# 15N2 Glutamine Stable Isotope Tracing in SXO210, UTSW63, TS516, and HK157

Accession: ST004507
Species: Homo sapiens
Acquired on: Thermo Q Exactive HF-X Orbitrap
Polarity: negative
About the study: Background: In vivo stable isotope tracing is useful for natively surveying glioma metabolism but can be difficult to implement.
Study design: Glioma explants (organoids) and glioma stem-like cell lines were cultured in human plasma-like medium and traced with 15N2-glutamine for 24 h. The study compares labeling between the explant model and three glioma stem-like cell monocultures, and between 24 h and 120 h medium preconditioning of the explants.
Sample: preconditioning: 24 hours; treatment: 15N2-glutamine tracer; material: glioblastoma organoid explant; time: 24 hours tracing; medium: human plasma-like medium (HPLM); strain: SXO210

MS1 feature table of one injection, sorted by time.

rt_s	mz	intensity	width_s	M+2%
795	318.921	6.0e4	17	-
796	165.015	7.8e5	21	-
796	126.017	4.1e5	121	-
796	121.004	3.0e5	13	-
796	121.027	2.3e5	17	-
796	223.028	1.3e5	18	-
796	121.039	7.5e4	21	-
796	164.462	7.3e4	50	-
797	165.015	1.0e6	29	-
797	94.993	5.2e5	24	-
797	262.955	1.3e5	69	-
797	126.019	7.9e4	79	-
797	139.938	6.3e4	52	-
797	79.957	5.9e4	12	-
797	280.957	5.7e4	22	-
798	166.054	6.5e5	88	-
798	87.045	4.7e5	97	-
798	78.959	3.8e5	86	-
798	265.148	2.1e5	107	-
798	85.004	1.7e5	29	-
798	122.022	1.5e5	85	-
798	239.060	1.2e5	60	-
799	121.005	2.9e5	8	-
799	225.247	1.7e5	9	-
799	174.947	8.0e4	45	-
799	149.944	7.7e4	61	-
799	154.966	7.3e4	14	-
799	204.913	6.2e4	38	-
799	300.490	5.8e4	38	-
799	408.891	5.8e4	31	-
801	164.980	1.0e6	12	-
801	208.934	4.0e5	88	-
801	144.992	1.1e5	87	-
801	156.944	6.5e4	29	-
801	556.869	5.6e4	12	-
801	254.882	5.4e4	5	-
802	154.947	7.0e5	87	-
802	132.982	2.2e5	77	-
802	328.984	6.3e4	18	-
802	313.053	6.0e4	25	-
803	174.992	2.5e5	88	-
803	144.975	1.5e5	77	-
803	90.971	1.1e5	70	-
803	215.067	5.8e4	38	-
803	238.108	5.7e4	12	-
804	124.004	8.0e4	12	-
804	286.916	6.3e4	25	-
804	112.040	6.2e4	46	-
804	164.035	5.4e4	12	-
805	121.054	3.7e5	14	-
805	88.040	2.3e5	45	-
805	121.026	2.0e5	9	-
805	158.970	2.0e5	77	-
805	119.037	1.1e5	17	-
805	353.028	1.1e5	43	-
805	474.866	1.1e5	31	-
805	194.910	1.0e5	21	-
805	330.034	8.6e4	6	-
805	84.991	8.2e4	50	-
805	137.035	7.2e4	28	-
805	155.037	6.6e4	16	-
805	123.904	5.7e4	12	-
805	184.938	5.7e4	31	-
806	416.962	1.2e5	25	-
806	239.077	6.6e4	12	-
806	154.965	6.0e4	8	-
808	164.979	1.0e6	6	-
808	165.026	3.1e5	17	-
808	156.994	7.2e4	58	-
808	344.958	6.4e4	74	-
809	121.031	2.8e5	13	-
809	181.009	2.4e5	87	-
809	76.970	2.0e5	88	-
809	165.010	1.8e5	10	-
809	142.051	9.3e4	52	-
809	121.040	8.7e4	13	-
809	572.843	7.8e4	87	-
809	179.035	5.7e4	14	-
810	121.035	9.3e4	20	-
810	94.030	7.0e4	36	-
810	356.898	7.0e4	16	-
810	155.037	6.6e4	10	-
810	235.953	6.5e4	84	-
810	237.871	5.4e4	22	-
810	101.026	5.4e4	16	-
811	121.055	3.2e5	13	-
811	156.001	2.7e5	97	-
811	168.027	9.5e4	35	-
811	168.989	7.5e4	20	-
811	78.919	6.5e4	46	-
812	270.102	6.3e5	121	-
812	137.940	3.2e5	121	-
812	165.031	2.8e5	18	-
812	340.924	1.1e5	94	-
812	218.986	8.7e4	21	-
812	490.840	6.1e4	25	-
812	556.869	5.9e4	32	-
812	410.928	5.9e4	30	-
812	302.890	5.7e4	14	-
813	102.064	1.4e5	32	-
813	121.038	8.8e4	28	-
813	224.165	7.2e4	76	-
813	220.887	6.5e4	24	-
814	77.040	2.5e5	13	-
814	174.955	2.2e5	87	-
814	185.118	7.9e4	61	-
814	116.072	7.8e4	8	-
814	234.976	5.7e4	87	-
816	194.910	1.0e5	21	-
816	99.009	1.0e5	8	-
817	238.994	8.7e4	12	-
817	85.029	7.8e4	45	-
817	165.578	7.4e4	5	-
817	269.248	5.5e4	25	-
818	165.016	9.4e5	7	-
818	73.029	3.8e5	89	-
818	246.981	1.4e5	87	-
818	140.986	8.2e4	18	-
818	278.929	5.9e4	25	-
818	131.071	5.5e4	20	-
819	121.005	3.9e5	24	-
819	232.979	3.8e5	96	-
819	124.007	2.0e5	87	-
819	165.983	1.3e5	50	-
819	89.026	8.3e4	30	-
819	237.124	6.3e4	55	-
819	127.001	6.3e4	74	-
819	154.014	6.2e4	49	-
820	146.025	2.4e5	98	-
820	121.038	8.3e4	15	-
820	389.891	6.4e4	39	-
820	209.934	5.7e4	17	-
821	100.004	8.6e4	6	-
821	200.912	6.3e4	32	-
823	232.924	5.6e5	51	-
823	121.027	2.5e5	7	-
823	156.998	2.1e5	77	-
823	292.891	1.4e5	23	-
823	310.902	1.3e5	8	-
823	131.035	1.2e5	123	-
823	233.924	1.1e5	5	-
823	129.019	1.0e5	97	-
823	370.869	9.2e4	9	-
823	187.097	7.3e4	14	-
823	292.946	7.3e4	55	-
824	165.006	3.0e5	6	-
824	165.036	2.4e5	7	-
824	165.002	2.4e5	6	-
824	198.954	2.0e5	87	-
824	119.037	1.8e5	10	-
824	225.250	1.4e5	9	-
824	160.949	1.0e5	50	-
824	169.098	9.6e4	40	-
824	238.870	5.5e4	15	-
824	191.056	5.4e4	16	-
825	210.931	1.6e5	52	-
825	129.092	8.4e4	34	-
825	119.031	7.6e4	12	-
825	90.010	6.5e4	10	-
826	135.945	8.1e5	123	-
826	93.035	5.2e5	88	-
826	77.040	2.9e5	22	-
826	325.184	2.5e5	88	-
826	125.900	1.8e5	54	-
826	137.996	1.4e5	46	-
826	260.874	1.3e5	9	-
826	98.967	1.0e5	6	-
826	130.087	6.7e4	40	-
826	242.966	6.4e4	59	-
827	201.025	1.5e5	120	-
827	297.153	7.9e4	16	-
827	276.847	6.8e4	9	-
828	165.024	5.2e5	39	-
828	121.038	9.8e4	30	-
828	118.927	7.1e4	14	-
828	242.176	7.1e4	27	-
828	146.046	6.8e4	83	-
829	94.993	6.6e5	44	-
829	165.031	2.6e5	21	-
829	311.169	2.3e5	88	-
829	177.040	6.6e4	34	-
829	291.083	6.0e4	54	-
831	165.027	3.2e5	21	-
831	165.010	3.0e5	13	-
831	106.041	1.6e5	9	-
831	103.040	7.0e4	43	-
831	257.925	6.5e4	98	-
832	99.007	8.4e5	8	-
832	101.024	3.8e5	62	-
832	155.004	2.7e5	47	-
832	187.001	1.3e5	89	-
832	119.032	1.1e5	16	-
832	95.980	1.1e5	25	-
832	194.910	8.5e4	12	-
833	121.027	2.7e5	13	-
833	154.966	7.3e4	28	-
833	164.994	6.5e4	57	-
834	223.020	1.2e5	87	-
834	165.040	1.0e5	12	-
834	96.977	6.9e4	17	-
834	165.067	6.1e4	14	-
835	238.108	7.0e4	34	-
835	165.044	5.9e4	44	-
838	225.248	1.9e5	15	-
838	136.991	1.3e5	8	-
838	166.063	9.9e4	7	-
838	80.917	6.6e4	52	-
839	283.264	9.4e5	124	-
839	339.200	1.2e5	95	-
839	164.999	6.1e4	22	-
839	410.928	6.0e4	50	-
840	155.947	8.2e4	27	-
841	77.040	2.6e5	14	-
841	165.005	1.4e5	22	-
841	83.025	1.2e5	15	-
841	227.201	1.0e5	21	-
841	116.972	1.0e5	20	-
842	165.002	2.3e5	5	-
842	142.020	1.7e5	88	-
842	196.970	1.7e5	64	-
842	194.910	6.7e4	14	-
842	164.462	5.9e4	32	-
842	165.579	5.8e4	49	-
843	165.031	2.9e5	34	-
843	165.011	1.9e5	14	-
843	210.932	1.7e5	37	-
843	171.139	8.3e4	12	-
845	119.059	1.6e5	32	-
845	269.004	8.9e4	37	-
845	309.171	8.7e4	60	-
845	327.181	8.4e4	18	-
845	181.014	7.9e4	27	-
845	185.082	7.4e4	6	-
845	180.088	5.8e4	12	-
846	310.914	1.4e5	60	-
847	117.929	1.8e5	51	-
847	240.970	1.1e5	38	-
847	166.027	6.8e4	14	-
848	250.948	5.4e5	79	-
848	123.902	4.1e5	110	-
848	121.005	3.3e5	9	-
848	142.996	1.7e5	77	-
848	165.036	1.7e5	28	-
848	323.037	7.5e4	18	-
848	72.009	6.3e4	38	-
849	154.960	3.3e5	76	-
849	119.011	1.4e5	12	-
849	242.985	6.5e4	17	-
850	99.007	7.7e5	7	-
850	172.970	5.4e5	85	-
850	370.881	1.4e5	28	-
850	329.924	1.2e5	77	-
850	121.039	8.7e4	22	-
850	334.969	7.6e4	25	-
850	154.966	6.2e4	34	-
850	125.035	6.0e4	9	-
851	121.004	3.1e5	8	-
851	263.035	1.3e5	66	-
851	178.973	1.1e5	16	-
851	168.989	6.1e4	25	-
853	106.041	1.8e5	7	-
853	204.971	8.6e4	22	-
853	121.022	5.8e4	12	-
854	225.248	1.8e5	8	-
854	165.036	1.7e5	18	-
854	392.918	6.4e4	65	-
854	242.966	6.4e4	23	-
854	155.037	6.2e4	23	-
855	94.993	7.3e5	13	-
855	121.026	1.9e5	10	-
855	122.025	1.8e5	50	-
855	145.050	9.5e4	47	-
855	284.978	8.8e4	21	-
855	271.105	8.7e4	75	-
855	254.961	7.1e4	23	-
855	370.935	6.9e4	75	-
855	136.040	5.7e4	17	-
856	99.006	9.8e5	14	-
856	329.030	5.0e5	123	-
856	121.054	3.6e5	43	-
856	225.250	1.8e5	21	-
856	166.025	1.5e5	16	-
856	302.948	7.0e4	50	-
856	326.188	6.2e4	35	-
856	115.015	6.1e4	13	-
856	147.030	6.0e4	28	-
856	200.986	5.9e4	18	-
857	165.028	2.8e5	7	-
857	74.025	2.8e5	51	-
857	388.892	2.1e5	67	-
857	299.002	1.3e5	32	-
857	274.948	7.1e4	60	-
857	251.947	6.5e4	66	-
857	96.977	6.4e4	13	-
857	150.002	5.8e4	5	-
858	114.980	1.4e5	52	-
858	207.051	5.9e4	12	-
860	119.036	2.7e5	17	-
860	138.019	1.1e5	9	-
860	102.056	7.2e4	40	-
860	470.895	7.1e4	87	-
861	164.012	1.6e5	16	-
861	99.009	8.6e4	14	-
861	282.958	6.4e4	7	-
861	286.974	6.1e4	20	-
861	412.863	6.1e4	22	-
861	280.957	5.4e4	6	-
862	330.922	9.9e4	67	-
862	166.063	9.2e4	6	-
862	237.124	8.5e4	15	-
862	96.977	7.8e4	5	-
863	165.022	9.3e5	21	-
863	121.055	2.9e5	6	-
863	155.004	2.4e5	15	-
863	165.005	1.6e5	8	-
863	119.037	1.4e5	12	-
863	119.060	1.1e5	7	-
863	351.012	7.8e4	16	-
863	119.040	7.5e4	24	-
863	158.127	5.5e4	16	-
864	119.011	1.5e5	13	-
864	101.062	1.4e5	13	-
864	154.966	6.5e4	15	-
864	438.900	6.1e4	65	-
864	300.490	5.6e4	34	-
865	165.016	6.4e5	9	-
865	352.925	9.1e4	45	-
865	92.975	7.4e4	58	-
865	187.097	6.4e4	32	-
865	180.088	6.2e4	9	-
865	112.040	6.0e4	22	-
866	256.991	4.9e5	87	-
866	484.879	9.6e4	21	-
866	408.892	5.9e4	37	-
868	328.925	8.1e5	85	-
868	292.958	2.8e5	83	-
868	162.982	2.5e5	97	-
868	106.041	1.9e5	9	-
868	94.995	1.1e5	15	-
868	121.039	9.8e4	10	-
868	281.248	5.7e4	15	-
868	490.840	5.4e4	10	-
869	406.902	9.3e5	87	15
869	217.003	2.4e5	77	-
869	165.037	2.2e5	6	-
869	88.040	1.9e5	53	-
869	343.995	1.8e5	106	-
869	118.009	6.9e4	20	-
869	218.986	5.9e4	44	-
869	269.212	5.9e4	23	-
870	165.015	8.6e5	38	-
870	318.858	8.1e5	7	-
870	214.981	6.8e5	77	-
870	121.054	3.4e5	7	-
870	77.040	2.4e5	18	-
870	119.037	1.6e5	6	-
870	340.840	1.4e5	6	-
870	99.009	1.1e5	8	-
870	83.025	9.7e4	9	-
870	334.969	6.2e4	14	-
870	130.051	6.2e4	10	-
